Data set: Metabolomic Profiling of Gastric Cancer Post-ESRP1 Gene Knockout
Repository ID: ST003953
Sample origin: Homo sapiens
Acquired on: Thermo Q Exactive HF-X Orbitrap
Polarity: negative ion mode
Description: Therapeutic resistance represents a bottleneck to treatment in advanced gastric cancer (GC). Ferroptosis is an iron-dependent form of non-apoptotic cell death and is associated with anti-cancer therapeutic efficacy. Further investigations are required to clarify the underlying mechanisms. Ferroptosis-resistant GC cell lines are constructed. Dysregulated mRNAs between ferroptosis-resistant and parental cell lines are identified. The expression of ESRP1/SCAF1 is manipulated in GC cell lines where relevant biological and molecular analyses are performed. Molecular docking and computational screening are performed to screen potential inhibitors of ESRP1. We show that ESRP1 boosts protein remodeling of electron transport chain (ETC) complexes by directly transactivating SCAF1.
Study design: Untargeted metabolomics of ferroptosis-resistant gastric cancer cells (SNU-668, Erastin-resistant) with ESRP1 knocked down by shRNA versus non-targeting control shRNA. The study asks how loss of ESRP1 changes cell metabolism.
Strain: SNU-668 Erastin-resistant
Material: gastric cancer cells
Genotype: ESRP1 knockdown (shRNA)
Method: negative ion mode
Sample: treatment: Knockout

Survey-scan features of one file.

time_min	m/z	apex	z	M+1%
3.26	283.0102	4.2e5	-	-
3.26	319.0965	4.0e5	-	-
3.26	359.8770	3.2e5	-	-
3.27	115.9197	1.5e6	-	-
3.27	618.0809	1.1e6	1	49
3.27	199.9781	6.9e5	-	-
3.27	523.0052	4.0e5	1	33
3.27	187.0604	3.9e5	-	-
3.27	488.9662	3.5e5	-	-
3.27	132.9225	3.3e5	-	-
3.27	457.0151	3.7e6	1	29
3.27	255.9912	3.4e6	-	-
3.27	162.0552	3.2e6	1	11
3.27	257.9882	2.0e6	-	-
3.27	244.0379	1.8e6	1	14
3.27	419.0541	1.5e6	1	21
3.27	620.0781	1.2e6	1	52
3.27	469.0408	5.7e5	-	-
3.27	135.8938	5.0e5	-	-
3.27	328.1876	4.6e5	-	-
3.27	271.9651	4.2e5	-	-
3.27	361.8742	3.9e5	-	-
3.27	623.1311	3.4e5	1	42
3.27	461.0098	3.1e5	-	-
3.27	482.0375	3.0e5	-	-
3.27	297.9577	3.0e5	-	-
3.28	234.0090	3.4e6	1	11
3.28	455.0181	3.3e6	1	33
3.28	96.9590	3.2e6	-	-
3.28	465.0467	2.7e6	1	34
3.28	323.9052	1.4e6	-	-
3.28	328.9004	1.3e6	1	11
3.28	148.0429	1.2e6	1	9
3.28	279.0387	1.1e6	1	14
3.28	142.0500	1.1e6	-	-
3.28	397.0720	8.4e5	1	29
3.28	346.1616	8.1e5	-	-
3.28	199.0295	6.5e5	-	-
3.28	248.0127	4.7e5	-	-
3.28	327.8989	4.2e5	-	-
3.28	302.1354	4.2e5	-	-
3.28	320.9711	4.0e5	-	-
3.28	238.0031	3.9e5	-	-
3.28	317.9613	3.7e5	-	-
3.28	228.0276	3.6e5	-	-
3.28	486.9678	2.9e5	-	-
3.28	326.9033	1.4e6	-	-
3.28	226.0306	1.3e6	-	-
3.28	253.0497	7.0e5	-	-
3.28	267.0234	6.5e5	-	-
3.28	124.8902	3.5e5	-	-
3.29	325.9022	1.4e6	-	-
3.29	304.9833	4.4e5	-	-
3.29	265.1193	4.1e5	-	-
3.29	324.8943	4.0e5	-	-
3.29	259.9852	3.5e5	-	-
3.29	80.9738	1.7e6	-	-
3.29	122.8931	1.0e6	-	-
3.29	200.0385	6.6e5	-	-
3.29	329.0030	4.0e5	-	-
3.29	525.0021	3.9e5	-	-
3.30	313.0150	9.5e5	-	-
3.30	330.1668	8.5e5	1	15
3.30	281.9939	5.7e5	-	-
3.30	369.9712	4.8e5	-	-
3.30	256.9945	3.6e5	-	-
3.30	358.8740	2.4e6	-	-
3.30	362.8680	1.4e6	-	-
3.30	301.0804	5.3e5	-	-
3.30	322.8973	4.0e5	-	-
3.30	301.9841	3.3e6	1	21
3.30	261.0878	1.3e6	1	18
3.30	362.1387	3.9e5	-	-
3.31	314.0100	1.8e6	-	-
3.31	318.9741	4.7e5	-	-
3.31	359.1392	4.0e5	1	40
3.31	305.9783	6.5e5	-	-
3.31	371.9682	3.6e5	1	30
3.32	198.0273	1.3e6	-	-
3.32	181.0499	1.3e6	-	-
3.32	333.0913	4.5e5	-	-
3.32	292.9572	4.1e5	-	-
3.32	112.9846	2.7e6	-	-
3.32	94.9240	1.4e6	-	-
3.32	342.0871	4.8e5	-	-
3.32	130.0864	1.9e6	-	-
3.32	332.0588	1.6e6	1	15
3.32	134.0462	5.8e5	-	-
3.32	294.9540	4.0e5	-	-
3.33	360.8710	2.7e6	-	-
3.33	303.9811	2.5e6	-	-
3.33	291.9554	2.0e6	-	-
3.33	295.9494	9.9e5	-	-
3.33	158.0814	8.9e5	-	-
3.33	393.1410	4.4e5	-	-
3.33	462.1991	3.7e5	-	-
3.34	96.9591	2.8e6	-	-
3.34	293.9525	2.1e6	-	-
3.34	92.9269	2.1e6	-	-
3.34	102.9557	1.4e6	-	-
